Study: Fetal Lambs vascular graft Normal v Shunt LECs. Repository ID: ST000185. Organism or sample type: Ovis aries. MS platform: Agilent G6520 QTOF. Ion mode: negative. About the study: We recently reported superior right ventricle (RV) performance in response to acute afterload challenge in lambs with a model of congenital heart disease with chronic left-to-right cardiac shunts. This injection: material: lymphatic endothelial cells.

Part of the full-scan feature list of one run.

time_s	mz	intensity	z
322	215.033	1.0e4	-
323	292.845	1.3e4	-
327	279.059	7.7e3	-
329	218.103	1.8e4	1
329	150.886	1.4e4	-
330	966.001	6.3e4	1
330	129.039	1.2e4	-
330	208.845	7.7e3	-
331	92.928	3.9e4	-
331	94.925	2.5e4	-
334	185.993	5.7e4	1
334	218.099	1.8e4	-
334	118.976	6.6e3	-
334	210.035	6.6e3	-
334	316.871	6.3e3	-
336	805.888	3.0e4	1
336	981.892	1.2e4	-
338	361.842	6.6e3	-
339	215.028	1.1e4	-
341	129.044	1.4e4	-
345	128.041	2.1e5	-
346	221.018	7.7e3	-
352	210.838	1.4e4	-
354	94.933	2.9e4	-
355	734.384	8.2e3	-
355	790.336	7.4e3	-
356	92.937	4.4e4	-
357	794.326	2.4e4	-
359	798.320	1.3e4	-
360	330.733	7.3e3	-
361	678.429	1.2e4	-
362	796.323	2.1e4	1
363	500.588	2.1e4	-
363	736.378	1.1e4	1
363	852.278	7.5e3	-
363	154.883	6.8e3	-
364	326.740	2.1e4	-
364	150.890	2.0e4	-
364	680.426	8.2e3	-
364	1086.071	6.0e3	-
365	266.793	4.7e4	-
366	792.330	1.7e4	-
366	618.484	1.5e4	-
366	676.434	1.0e4	1
366	616.488	8.5e3	-
366	972.166	6.5e3	-
366	556.543	6.5e3	-
366	910.227	6.1e3	-
367	504.582	2.0e4	-
367	152.886	2.0e4	-
367	124.013	6.8e3	-
367	448.629	6.2e3	-
368	442.639	2.0e4	-
368	377.058	1.8e4	-
368	328.736	1.6e4	-
368	384.689	9.9e3	-
368	854.273	8.0e3	-
369	502.585	2.7e4	-
369	562.531	2.4e4	-
369	558.538	2.0e4	-
369	564.527	1.4e4	-
369	386.686	8.9e3	-
369	1028.117	7.4e3	-
369	968.174	7.0e3	-
371	268.789	7.9e4	-
371	272.783	1.7e4	-
371	620.480	1.4e4	1
371	970.169	8.3e3	-
371	1030.113	6.7e3	-
372	119.042	2.2e4	-
372	444.636	2.2e4	-
372	506.578	1.0e4	-
372	498.593	7.3e3	-
372	379.056	6.6e3	-
373	324.762	1.1e4	-
373	734.469	8.2e3	-
373	982.020	8.2e3	-
373	556.596	6.7e3	-
374	270.798	4.9e4	-
374	92.928	4.3e4	-
374	560.590	2.9e4	-
374	504.628	2.1e4	-
374	912.338	7.5e3	-
376	272.795	1.7e4	-
377	966.001	1.0e5	-
377	502.631	2.7e4	-
377	326.759	2.0e4	-
377	970.296	8.5e3	-
377	790.431	8.1e3	-
377	212.839	6.3e3	-
378	94.925	2.7e4	-
378	446.670	1.5e4	-
378	620.546	1.5e4	-
379	618.549	1.5e4	-
380	558.593	2.0e4	-
380	678.505	1.2e4	-
380	154.063	8.9e3	-
381	210.842	1.3e4	-
381	798.416	1.2e4	-
383	966.998	4.4e4	1
383	154.881	7.2e3	-
387	562.587	2.5e4	-
387	506.625	1.0e4	-
389	500.634	2.1e4	-
390	218.103	1.4e4	-
391	384.717	9.1e3	-
391	498.638	8.3e3	-
391	440.679	8.1e3	-
393	328.756	1.6e4	-
395	448.667	6.4e3	-
398	736.464	1.1e4	-
398	996.011	8.4e3	-
399	1010.027	1.8e4	-
400	330.753	7.5e3	-
403	852.382	7.5e3	-
406	386.715	9.5e3	-
408	1028.255	7.5e3	-
411	152.884	2.0e4	-
412	1030.251	6.8e3	-
424	151.055	9.0e3	-
427	676.508	1.1e4	-
435	738.460	8.0e3	-
443	680.502	8.6e3	-
447	255.233	6.1e3	-
457	281.248	9.2e3	-
459	972.292	6.8e3	-
470	124.007	8.0e3	-
473	279.233	6.1e3	-
500	168.836	9.8e3	-
500	248.972	6.1e3	-
506	170.833	1.4e4	1
515	955.974	2.9e5	1
515	982.992	7.2e4	1
515	119.036	2.6e4	-
515	172.830	1.3e4	-
515	1033.988	9.4e3	-
515	855.978	9.4e3	1
516	197.808	9.1e3	-
516	195.811	7.4e3	-
519	128.006	1.2e5	-
519	444.565	2.3e4	-
519	558.457	2.0e4	-
519	150.852	2.0e4	-
519	792.232	1.8e4	-
519	678.338	1.2e4	1
519	736.282	1.0e4	1
519	854.166	7.2e3	1
519	556.461	6.7e3	-
521	185.951	1.7e4	-
521	218.052	1.3e4	-
521	970.054	8.3e3	1
521	498.518	7.3e3	-
522	152.848	2.0e4	-
522	504.505	2.0e4	-
522	154.027	8.0e3	-
522	790.239	7.8e3	-
522	154.845	6.9e3	-
522	968.065	6.7e3	1
522	146.033	6.1e3	-
523	146.949	2.0e4	-
523	210.793	1.3e4	-
527	170.833	1.3e4	-
527	983.994	1.2e4	-
527	172.831	1.1e4	-
527	996.011	6.7e3	1
530	168.836	8.7e3	-
533	281.249	8.3e3	-
539	146.066	7.0e3	-
542	982.992	5.3e4	-
542	205.018	6.3e3	-
543	436.852	6.6e3	-
544	145.062	1.1e5	-
544	494.810	6.7e3	-
545	203.020	1.7e4	-
546	904.514	7.1e3	-
548	127.051	9.8e3	-
555	208.845	9.5e3	-
557	248.972	6.1e3	-
560	92.928	4.0e4	-
564	910.344	7.1e3	-
565	154.881	7.2e3	-
566	210.842	1.3e4	-
566	734.469	8.5e3	-
567	152.884	1.9e4	-
570	912.338	8.1e3	-
570	790.431	8.0e3	-
570	800.413	6.0e3	-
571	1086.220	6.7e3	-
572	94.925	2.5e4	-
572	792.426	1.8e4	-
572	972.293	7.5e3	1
574	560.590	2.8e4	-
574	502.632	2.6e4	-
574	676.508	1.2e4	-
574	386.715	8.4e3	-
574	1146.171	6.5e3	1
574	556.597	6.5e3	-
574	914.334	6.0e3	1
575	736.464	1.1e4	-
575	324.762	1.1e4	-
575	970.296	9.6e3	-
575	852.383	8.8e3	-
575	1026.262	6.2e3	-
576	796.419	2.1e4	-
576	150.887	1.9e4	-
576	968.302	8.5e3	1
577	620.546	1.5e4	1
577	506.626	1.0e4	-
577	738.460	8.5e3	-
578	678.505	1.4e4	1
579	562.587	2.4e4	-
579	558.593	2.0e4	-
579	326.759	1.9e4	-
579	798.416	1.3e4	-
580	794.422	2.4e4	-
580	500.635	2.1e4	-
580	328.756	1.6e4	-
580	446.670	1.5e4	-
580	622.543	9.6e3	-
580	1028.255	9.0e3	-
580	498.638	7.3e3	-
580	1088.212	7.2e3	-
581	618.549	1.5e4	-
582	564.584	1.4e4	-
582	1030.251	7.7e3	1
583	272.795	1.6e4	-
583	440.679	7.6e3	-
583	795.427	6.1e3	-
584	266.804	4.5e4	-
584	504.628	2.0e4	-
584	616.552	8.7e3	1
584	854.378	8.6e3	-
586	330.753	6.9e3	-
587	442.676	1.9e4	-
587	384.718	8.3e3	-
588	268.801	7.2e4	-
593	270.798	4.7e4	-
593	444.673	2.2e4	-
599	956.975	4.5e4	-
599	154.062	2.1e4	-
608	199.805	9.3e3	-
609	162.839	7.9e3	-
610	955.974	2.4e5	-
610	957.971	7.9e4	1
610	195.811	1.6e4	-
610	855.978	8.2e3	-
610	186.915	6.0e3	-
611	119.036	2.4e4	-
611	197.808	1.8e4	-
611	160.842	9.4e3	-
611	1033.988	8.7e3	1
612	187.042	3.3e4	-
613	218.103	7.4e4	1
613	276.062	7.2e3	-
613	361.867	6.9e3	-
613	322.856	6.1e3	-
614	146.983	7.5e4	1
615	185.994	7.0e4	1
615	298.009	6.2e3	-
616	201.038	9.6e4	1
616	1010.027	4.8e4	1
616	89.025	1.7e4	-
617	966.002	2.1e5	1
617	240.049	1.2e5	1
617	157.011	2.2e4	-
617	330.116	7.0e3	-
617	352.063	6.0e3	-
619	128.035	5.1e5	1
619	196.023	4.9e4	1
619	171.027	2.7e4	1
620	279.060	8.8e4	1
620	273.127	1.3e4	2
620	278.026	6.0e3	-
620	429.048	6.0e3	-
621	361.060	9.6e3	1
621	125.873	7.4e3	-
622	150.017	1.7e4	-
622	442.031	1.3e4	-
622	443.062	9.7e3	1
622	607.065	6.0e3	-
623	210.038	1.2e5	1
623	374.043	2.4e4	1
623	292.040	1.7e4	1
623	232.020	1.2e4	-
623	360.028	1.1e4	-
623	314.023	1.1e4	-
623	524.032	9.4e3	-
623	525.063	8.2e3	1
623	606.031	6.9e3	-
623	396.025	6.0e3	-
624	456.045	2.3e4	1
624	538.047	1.5e4	1
624	620.048	9.2e3	-
625	702.049	7.1e3	-
630	116.972	1.1e4	-
633	551.032	2.9e4	-
634	619.020	1.6e4	-
634	715.038	1.2e4	-
636	701.022	1.2e4	-
638	805.986	3.0e4	-
644	469.029	4.4e4	-
644	605.004	8.1e3	-
645	387.026	6.4e4	1
645	373.010	3.5e4	-
645	291.007	2.4e4	-
645	537.017	2.3e4	1
645	633.035	1.9e4	1
645	724.984	9.8e3	1
645	523.002	9.6e3	1
645	358.996	8.9e3	-
646	455.013	2.8e4	1
646	142.020	1.4e4	-
646	440.999	9.1e3	-
646	687.005	6.5e3	-
646	821.002	6.4e3	-
647	888.988	6.5e3	-
648	127.001	7.0e4	-
648	305.023	5.0e4	1
648	427.017	1.4e4	-
649	141.017	3.0e5	-
649	223.020	3.2e4	1
649	209.004	1.2e4	-
649	739.000	8.8e3	1
650	656.997	1.1e4	-
650	509.018	1.0e4	1
650	696.983	6.4e3	-
650	470.032	6.0e3	-
651	806.988	1.2e4	-
652	642.981	9.9e3	-
653	59.014	6.0e4	-
655	574.994	1.4e4	1
655	492.990	1.3e4	-
656	560.978	1.1e4	-
658	614.982	6.8e3	-
658	495.005	6.7e3	1
661	135.029	6.4e3	-
667	345.015	1.9e4	-
671	478.975	9.6e3	-
672	263.016	6.4e3	-
680	413.002	8.3e3	-
682	600.970	6.7e3	-
687	330.999	9.0e3	-
687	175.043	8.6e3	1
688	410.987	1.9e4	-
689	396.971	1.3e4	1
689	518.967	7.0e3	-
690	532.981	7.5e3	1
692	314.968	1.3e4	-
692	436.963	6.4e3	-
693	328.984	2.3e4	-
693	450.979	7.7e3	1
694	232.965	9.8e3	-
694	112.986	9.0e3	-
694	181.009	6.8e3	-
703	195.053	6.6e3	-
710	151.026	8.5e4	1
713	246.981	2.7e4	-
716	173.104	1.5e4	1
716	368.976	9.9e3	-
718	434.947	7.1e3	-
735	167.021	3.5e4	-
752	591.885	7.1e3	-
754	273.991	2.0e4	1
754	236.015	9.7e3	-
754	355.994	8.9e3	-
754	290.023	8.3e3	-
755	168.028	1.0e5	1
755	250.030	3.0e4	1
755	128.035	2.7e4	-
755	399.036	9.7e3	-
755	505.000	8.9e3	-
756	146.046	1.7e5	1
756	359.044	2.7e4	1
756	337.062	1.3e4	1
756	315.081	1.2e4	1
756	465.008	1.1e4	1
756	570.972	1.1e4	1
756	313.984	9.3e3	-
756	761.989	6.4e3	1
756	610.965	6.4e3	-
756	332.033	6.2e3	-
757	208.020	1.1e4	-
757	379.956	1.1e4	1
757	676.936	8.2e3	1
758	485.920	1.2e4	-
759	419.948	7.7e3	-
761	909.779	7.0e3	1
764	182.043	1.5e4	1
766	160.061	1.4e4	-
768	131.082	3.0e4	-
775	213.085	1.2e4	-
775	299.170	8.7e3	-
780	227.101	2.0e4	-
782	291.055	9.3e3	-
783	145.098	1.5e5	-
783	167.080	1.6e4	-
783	397.016	9.2e3	-
784	267.094	8.9e3	1
784	333.066	6.9e3	-
785	462.990	1.0e4	-
